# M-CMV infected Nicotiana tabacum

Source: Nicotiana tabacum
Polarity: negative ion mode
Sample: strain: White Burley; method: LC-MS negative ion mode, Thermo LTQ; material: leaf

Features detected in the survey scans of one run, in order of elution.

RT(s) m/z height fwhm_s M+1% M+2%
241 425.2 6.1e2 5 - -
241 440.7 5.9e2 11 - -
241 367.4 4.7e2 5 - -
241 310.3 4.7e2 11 - -
241 426.4 4.7e2 4 - -
241 474.4 3.0e3 3 37 18
241 430.6 5.3e2 4 - -
241 445.2 4.7e2 8 - -
242 391.3 8.5e2 2 - -
242 673.4 7.5e2 3 - -
242 455.0 7.2e2 6 - -
242 674.4 5.9e2 4 - -
242 835.4 5.8e2 2 - -
242 407.2 5.5e2 3 - -
242 400.1 5.3e2 6 - -
242 307.1 5.1e2 12 - -
242 437.0 5.1e2 8 - -
242 447.3 4.9e2 8 - -
242 393.2 8.9e2 3 - -
242 535.1 7.6e2 5 - -
242 434.1 6.8e2 3 - -
242 492.5 6.5e2 5 - -
242 311.2 6.5e2 19 - -
242 578.2 6.3e2 3 - -
242 509.0 5.9e2 3 - -
242 623.4 5.1e2 4 - -
243 348.9 1.1e3 3 - -
243 451.3 8.1e2 6 - -
243 577.5 7.6e2 4 - -
243 564.5 6.9e2 4 - -
243 394.5 6.3e2 4 - -
243 416.4 6.1e2 5 - -
243 350.8 5.5e2 7 - -
243 525.2 5.5e2 3 - -
243 565.4 4.9e2 5 - -
243 320.7 4.9e2 4 - -
243 541.1 4.6e2 6 - -
243 265.1 3.4e3 2 23 -
243 395.2 2.0e3 3 37 -
243 517.2 1.6e3 4 - -
243 237.0 9.0e2 27 - -
243 326.5 7.1e2 7 - -
243 398.8 5.0e2 7 - -
243 489.5 4.6e2 6 - -
244 264.3 1.7e3 6 - -
244 651.4 7.0e2 2 56 -
244 769.5 7.0e2 3 52 -
244 599.5 6.1e2 2 - -
244 348.3 5.5e2 13 - -
244 477.6 4.8e2 7 - -
244 441.1 4.8e2 3 - -
244 338.3 4.6e2 10 - -
244 491.4 9.8e2 7 - -
244 298.1 5.8e2 6 - -
244 463.0 5.6e2 5 - -
245 325.3 2.6e3 3 - -
245 836.4 1.9e3 3 - -
245 271.1 1.4e3 6 - -
245 866.8 7.0e2 3 - -
245 361.1 4.6e2 17 - -
245 272.3 1.1e3 4 - -
245 715.2 9.0e2 5 - -
245 759.3 8.2e2 3 59 -
245 356.6 7.6e2 9 - -
245 380.7 5.0e2 7 - -
246 490.4 6.6e2 5 - -
246 375.2 7.5e2 4 - -
246 471.5 6.4e2 3 - -
246 355.1 5.8e2 4 - -
246 294.2 4.6e2 3 - -
247 472.3 3.2e3 3 29 -
247 282.6 1.2e3 1 - -
247 372.9 1.1e3 20 - -
247 194.1 4.9e2 16 - -
247 286.4 4.8e2 10 - -
248 311.1 9.3e2 3 - -
248 258.4 7.9e2 8 - -
248 712.5 6.7e2 5 - -
248 459.2 6.6e2 7 - -
248 439.7 5.3e2 5 - -
248 558.3 5.3e2 4 - -
248 775.0 5.3e2 4 - -
248 683.5 5.0e2 3 - -
248 263.2 1.2e3 4 - -
248 345.3 1.2e3 2 - -
248 346.7 7.2e2 6 - -
248 480.1 7.2e2 4 - -
248 367.2 6.6e2 3 - -
248 623.8 6.0e2 3 - -
248 694.9 5.6e2 3 68 -
248 659.8 5.3e2 3 - -
248 636.7 4.6e2 5 - -
248 317.3 2.9e3 2 - -
248 316.1 1.3e3 4 - -
248 448.5 9.6e2 3 - -
248 410.3 9.6e2 3 - -
248 218.1 8.5e2 2 - -
248 825.9 8.2e2 3 - -
248 713.7 7.1e2 3 - -
248 752.8 6.9e2 3 - -
